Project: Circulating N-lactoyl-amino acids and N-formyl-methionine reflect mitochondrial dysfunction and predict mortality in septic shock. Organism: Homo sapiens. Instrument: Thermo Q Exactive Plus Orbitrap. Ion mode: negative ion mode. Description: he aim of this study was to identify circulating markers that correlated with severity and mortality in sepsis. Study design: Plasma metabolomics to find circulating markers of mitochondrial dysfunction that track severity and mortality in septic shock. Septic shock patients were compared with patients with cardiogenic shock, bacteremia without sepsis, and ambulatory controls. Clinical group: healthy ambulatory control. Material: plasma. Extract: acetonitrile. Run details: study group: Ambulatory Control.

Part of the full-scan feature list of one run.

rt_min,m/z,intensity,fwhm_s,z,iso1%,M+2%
6.95,368.985,5.8e4,27,-,-,-
6.95,299.156,5.7e4,7,-,-,-
6.95,709.051,5.6e4,19,-,-,-
6.95,725.018,5.2e4,23,-,-,-
6.95,114.936,4.4e4,18,-,-,-
6.95,680.050,2.9e4,26,-,-,-
6.95,128.045,2.8e4,15,-,-,-
6.95,530.992,2.8e4,36,-,-,-
6.95,191.049,2.8e4,6,-,-,-
6.95,313.004,2.7e4,36,-,-,-
6.95,157.062,2.6e4,198,-,-,-
6.95,704.039,2.5e4,5,-,-,-
6.97,515.018,6.4e4,28,-,-,-
6.97,671.103,4.3e4,21,-,-,-
6.97,473.008,4.1e4,27,-,-,-
6.97,341.109,4.0e4,7,-,-,-
6.97,360.105,3.8e4,5,-,-,-
6.97,693.084,3.2e4,15,-,-,-
6.97,210.992,3.1e4,11,-,-,-
6.97,372.970,3.0e4,15,-,-,-
6.97,747.006,2.8e4,28,-,-,-
6.97,123.048,2.6e4,41,-,-,-
6.99,87.009,3.4e5,231,-,-,-
6.99,346.000,3.1e5,27,-,-,-
6.99,357.029,3.0e5,46,-,-,-
6.99,344.017,1.2e5,26,-,-,-
6.99,448.989,9.8e4,33,-,-,-
6.99,118.942,5.0e4,72,-,-,-
6.99,240.007,4.3e4,24,-,-,-
6.99,344.029,2.6e4,16,-,-,-
7.01,96.970,3.5e5,13,-,-,-
7.01,143.916,1.6e5,68,-,-,-
7.01,141.023,4.9e4,23,-,-,-
7.01,162.049,2.7e4,83,-,-,-
7.03,94.981,4.1e5,12,-,-,-
7.03,129.019,3.2e5,136,-,-,-
7.03,731.032,4.2e4,22,-,-,-
7.03,465.991,3.9e4,31,-,-,-
7.03,343.967,3.5e4,20,-,-,-
7.03,344.206,3.4e4,14,-,-,-
7.03,86.001,2.8e4,23,-,-,-
7.03,541.025,2.5e4,14,-,-,-
7.05,103.040,2.7e5,51,-,-,-
7.05,91.030,2.2e5,5,-,-,-
7.05,307.152,1.1e5,11,-,-,-
7.05,313.172,9.5e4,7,-,-,-
7.05,115.004,8.5e4,53,-,-,-
7.05,227.087,4.7e4,161,-,-,-
7.05,80.012,3.9e4,57,-,-,-
7.05,340.000,2.4e4,52,-,-,-
7.07,73.030,5.3e5,6,-,-,-
7.07,112.012,8.0e4,23,-,-,-
7.07,300.991,4.7e4,34,-,-,-
7.07,236.988,2.5e4,24,-,-,-
7.07,100.010,2.4e4,66,-,-,-
7.09,190.990,3.2e4,19,-,-,-
7.11,320.062,2.6e5,6,-,-,-
7.11,260.999,1.7e5,26,-,-,-
7.11,191.027,1.5e5,24,-,-,-
7.11,85.030,1.4e5,27,-,-,-
7.11,165.040,1.3e5,189,-,-,-
7.11,302.052,9.5e4,5,-,-,-
7.11,190.931,5.4e4,27,-,-,-
7.11,152.047,3.9e4,102,-,-,-
7.13,147.030,3.4e5,154,-,-,-
7.13,117.016,1.1e5,52,-,-,-
7.13,455.007,8.6e4,64,-,-,-
7.13,300.004,5.5e4,24,-,-,-
7.13,102.056,4.8e4,193,-,-,-
7.13,157.994,4.2e4,51,-,-,-
7.15,88.041,1.4e5,194,-,-,-
7.15,112.040,7.5e4,69,-,-,-
7.15,349.089,4.6e4,6,-,-,-
7.15,151.984,4.1e4,28,-,-,-
7.15,521.035,3.9e4,51,-,-,-
7.15,166.015,3.8e4,20,-,-,-
7.15,256.236,3.2e4,185,-,-,-
7.15,103.920,3.1e4,26,-,-,-
7.15,103.022,2.5e4,39,-,-,-
7.15,149.045,2.5e4,125,-,-,-
7.17,73.030,5.3e5,334,-,-,-
7.17,91.030,2.3e5,13,-,-,-
7.17,120.012,1.6e5,25,-,-,-
7.17,141.011,3.9e4,19,-,-,-
7.17,508.001,3.1e4,46,-,-,-
7.17,234.872,2.9e4,71,-,-,-
7.17,365.988,2.6e4,65,-,-,-
7.19,296.038,2.8e5,29,1,9,10
7.19,373.003,1.2e5,66,-,-,-
7.19,140.012,5.7e4,102,-,-,-
7.19,240.871,4.8e4,67,-,-,-
7.19,160.025,3.8e4,38,-,-,-
7.19,276.972,3.2e4,17,-,-,-
7.19,74.007,2.5e4,14,-,-,-
7.21,203.067,1.2e5,31,-,-,-
7.21,145.014,6.3e4,77,-,-,-
7.21,177.040,3.9e4,477,-,-,-
7.23,135.030,3.4e5,143,-,-,-
7.25,163.025,7.9e4,157,-,-,-
7.25,288.950,2.9e4,57,-,-,-
